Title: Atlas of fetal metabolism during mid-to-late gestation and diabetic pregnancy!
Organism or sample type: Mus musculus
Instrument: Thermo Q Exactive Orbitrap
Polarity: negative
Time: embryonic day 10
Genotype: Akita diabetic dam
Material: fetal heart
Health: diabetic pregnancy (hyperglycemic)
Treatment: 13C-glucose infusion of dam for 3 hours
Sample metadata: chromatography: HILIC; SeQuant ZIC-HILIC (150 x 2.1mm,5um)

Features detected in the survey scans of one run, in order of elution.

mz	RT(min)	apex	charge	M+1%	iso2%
99.0064	7.65	1.8e4	-	-	-
279.0765	7.70	2.2e5	1	11	-
521.0326	7.70	2.2e5	-	-	-
787.1152	7.70	2.1e5	1	33	-
241.0112	7.70	1.6e5	-	-	-
311.1090	7.70	9.5e4	-	-	-
396.0178	7.70	8.7e4	-	-	-
146.0577	7.70	6.8e4	-	-	-
771.1196	7.70	3.6e4	-	-	-
257.0774	7.70	3.3e4	-	-	-
446.1443	7.70	2.9e4	-	-	-
809.0960	7.70	2.7e4	-	-	-
131.0286	7.70	2.1e4	-	-	-
123.9921	7.76	3.0e5	-	-	-
569.1855	7.76	1.9e5	1	22	-
113.0343	7.76	1.8e5	-	-	-
255.0086	7.76	9.2e4	-	-	-
165.0425	7.76	8.5e4	-	-	-
343.0810	7.76	7.4e4	-	-	-
191.0552	7.76	7.3e4	-	-	-
164.9965	7.76	6.7e4	-	-	-
396.0050	7.76	6.1e4	-	-	-
256.0604	7.76	6.1e4	-	-	-
173.0345	7.76	6.0e4	-	-	-
411.9825	7.76	5.6e4	-	-	-
543.0147	7.76	5.5e4	-	-	-
391.1022	7.76	4.7e4	-	-	-
94.9916	7.76	3.7e4	-	-	-
77.0379	7.76	3.0e4	-	-	-
217.0245	7.76	2.9e4	-	-	-
230.9855	7.76	2.7e4	-	-	-
121.0434	7.76	2.6e4	-	-	-
276.0629	7.76	2.5e4	-	-	-
417.0598	7.76	2.4e4	-	-	-
95.0237	7.76	2.3e4	-	-	-
444.1713	7.81	1.9e5	1	22	-
292.0581	7.81	1.6e5	-	-	-
264.1084	7.81	1.5e5	-	-	-
471.1038	7.81	1.4e5	1	18	-
115.0386	7.81	1.1e5	-	-	-
286.9774	7.81	1.0e5	-	-	-
417.9999	7.81	9.8e4	-	-	-
196.0278	7.81	9.6e4	-	-	-
167.0425	7.81	9.1e4	-	-	-
321.1296	7.81	8.1e4	-	-	-
299.9683	7.81	7.2e4	-	-	-
591.1367	7.81	6.0e4	-	-	-
278.0422	7.81	5.9e4	-	-	-
319.0263	7.81	5.9e4	-	-	-
401.9454	7.81	5.9e4	-	-	-
266.0877	7.81	5.8e4	-	-	-
281.9773	7.81	4.4e4	-	-	-
450.1276	7.81	4.2e4	-	-	-
460.1089	7.81	3.6e4	-	-	-
487.1772	7.81	3.5e4	-	-	-
148.0036	7.81	3.5e4	-	-	-
273.1339	7.81	2.9e4	-	-	-
419.9560	7.81	2.7e4	-	-	-
388.0232	7.86	1.2e5	-	-	-
182.9553	7.86	1.1e5	-	-	-
375.9492	7.86	9.3e4	-	-	-
183.0285	7.86	8.7e4	-	-	-
411.0738	7.86	7.6e4	-	-	-
194.9049	7.86	7.6e4	-	-	-
298.9711	7.86	7.5e4	-	-	-
171.0287	7.86	5.4e4	-	-	-
221.0762	7.86	4.5e4	-	-	-
433.0557	7.86	4.4e4	-	-	-
284.0982	7.86	4.1e4	-	-	-
431.0901	7.86	3.9e4	-	-	-
184.9891	7.86	3.9e4	-	-	-
305.0110	7.86	3.7e4	-	-	-
185.0270	7.86	3.2e4	-	-	-
313.0704	7.86	3.2e4	-	-	-
482.0906	7.86	2.7e4	-	-	-
239.0765	7.86	2.5e4	-	-	-
100.0211	7.86	1.9e4	-	-	-
173.0444	7.91	2.2e5	-	-	-
175.0600	7.91	2.0e5	-	-	-
271.0602	7.91	1.9e5	-	-	-
410.0046	7.91	5.7e4	-	-	-
217.0821	7.91	5.6e4	-	-	-
432.1282	7.91	4.5e4	-	-	-
233.0197	7.91	4.4e4	-	-	-
291.0769	7.91	4.0e4	-	-	-
153.0272	7.91	2.9e4	-	-	-
320.0103	7.97	3.2e5	1	13	-
146.0649	7.97	2.8e5	-	-	-
293.0421	7.97	2.7e5	-	-	-
292.0799	7.97	2.5e5	-	-	-
307.0727	7.97	2.5e5	-	-	-
111.0074	7.97	2.2e5	-	-	-
173.0079	7.97	1.7e5	-	-	-
488.1608	7.97	1.3e5	-	-	-
289.0699	7.97	1.0e5	-	-	-
284.9904	7.97	9.6e4	-	-	-
344.0050	7.97	9.4e4	-	-	-
199.0366	7.97	8.0e4	-	-	-
193.0344	7.97	6.9e4	-	-	-
302.0987	7.97	6.5e4	-	-	-
278.0000	7.97	6.4e4	-	-	-
181.0244	7.97	6.3e4	-	-	-
186.0395	7.97	5.8e4	-	-	-
136.0390	7.97	5.5e4	-	-	-
324.0929	7.97	5.4e4	-	-	-
155.0335	7.97	5.1e4	-	-	-
201.0396	7.97	5.1e4	-	-	-
199.0238	7.97	4.1e4	-	-	-
217.0134	7.97	4.1e4	-	-	-
379.0557	7.97	3.8e4	-	-	-
139.0058	7.97	3.8e4	-	-	-
183.0035	7.97	3.6e4	-	-	-
239.0227	7.97	3.1e4	-	-	-
397.9874	7.97	3.1e4	-	-	-
131.5014	7.97	2.6e4	-	-	-
148.0600	7.97	1.7e4	-	-	-
307.1141	8.02	1.8e5	1	13	-
180.0291	8.02	1.4e5	-	-	-
182.9369	8.02	1.3e5	-	-	-
166.0168	8.02	1.2e5	-	-	-
243.0616	8.02	1.2e5	-	-	-
446.0742	8.02	1.0e5	-	-	-
203.0551	8.02	7.9e4	-	-	-
301.1146	8.02	6.4e4	-	-	-
184.0005	8.02	4.7e4	-	-	-
182.9740	8.02	4.2e4	-	-	-
266.9394	8.02	4.0e4	-	-	-
72.0077	8.02	3.9e4	-	-	-
386.1297	8.02	3.7e4	-	-	-
323.0968	8.02	3.5e4	-	-	-
208.0194	8.02	3.4e4	-	-	-
144.0654	8.02	3.2e4	-	-	-
210.0399	8.02	2.9e4	-	-	-
223.0279	8.02	2.8e4	-	-	-
107.0440	8.02	2.5e4	-	-	-
110.0234	8.02	2.5e4	-	-	-
212.0192	8.02	1.9e4	-	-	-
74.0234	8.07	3.3e5	-	-	-
146.0506	8.07	2.8e5	-	-	-
152.0009	8.07	2.5e5	-	-	-
145.9974	8.07	2.4e5	-	-	-
146.0903	8.07	1.9e5	-	-	-
293.0985	8.07	1.8e5	1	27	17
147.0419	8.07	1.7e5	-	-	-
146.0684	8.07	1.4e5	-	-	-
204.0504	8.07	1.4e5	-	-	-
182.9882	8.07	1.3e5	-	-	-
357.1329	8.07	1.2e5	1	17	-
188.9615	8.07	1.1e5	-	-	-
200.0554	8.07	1.0e5	-	-	-
469.1250	8.07	8.1e4	-	-	-
146.0326	8.07	7.4e4	-	-	-
146.0349	8.07	7.1e4	-	-	-
144.0052	8.07	6.2e4	-	-	-
202.0024	8.07	6.1e4	-	-	-
205.0707	8.07	5.6e4	-	-	-
337.0622	8.07	5.6e4	-	-	-
273.0701	8.07	5.3e4	-	-	-
287.1007	8.07	5.2e4	-	-	-
127.0387	8.07	4.6e4	-	-	-
397.1136	8.07	4.2e4	-	-	-
331.0452	8.07	3.8e4	-	-	-
315.0677	8.07	3.5e4	-	-	-
96.9575	8.07	3.4e4	-	-	-
349.1193	8.07	3.4e4	-	-	-
240.0507	8.07	3.1e4	-	-	-
244.0153	8.07	3.0e4	-	-	-
186.0247	8.07	2.8e4	-	-	-
292.0669	8.07	2.7e4	-	-	-
337.1276	8.07	2.5e4	-	-	-
131.0700	8.07	2.2e4	-	-	-
118.9502	8.07	2.2e4	-	-	-
122.9839	8.12	2.7e5	-	-	-
166.0280	8.12	2.4e5	-	-	-
258.0379	8.12	2.4e5	-	-	-
84.0077	8.12	2.3e5	-	-	-
294.0508	8.12	1.7e5	-	-	-
441.1034	8.12	1.1e5	-	-	-
659.2299	8.12	1.1e5	1	37	-
476.1637	8.12	1.0e5	-	-	-
280.0198	8.12	1.0e5	-	-	-
498.1468	8.12	1.0e5	1	30	-
168.0419	8.12	9.5e4	-	-	-
105.9346	8.12	9.3e4	-	-	-
112.0390	8.12	8.0e4	-	-	-
427.1243	8.12	7.7e4	-	-	-
228.0634	8.12	6.1e4	-	-	-
681.2120	8.12	4.9e4	-	-	-
150.0581	8.12	4.6e4	-	-	-
235.0452	8.12	4.5e4	-	-	-
365.1239	8.12	3.8e4	-	-	-
463.0852	8.12	3.7e4	-	-	-
99.0072	8.12	3.6e4	-	-	-
331.0544	8.12	3.4e4	-	-	-
266.0407	8.12	3.4e4	-	-	-
96.9715	8.12	3.1e4	-	-	-
266.0542	8.12	2.5e4	-	-	-
540.1982	8.12	2.3e4	-	-	-
170.0197	8.12	2.2e4	-	-	-
132.9658	8.12	2.1e4	-	-	-
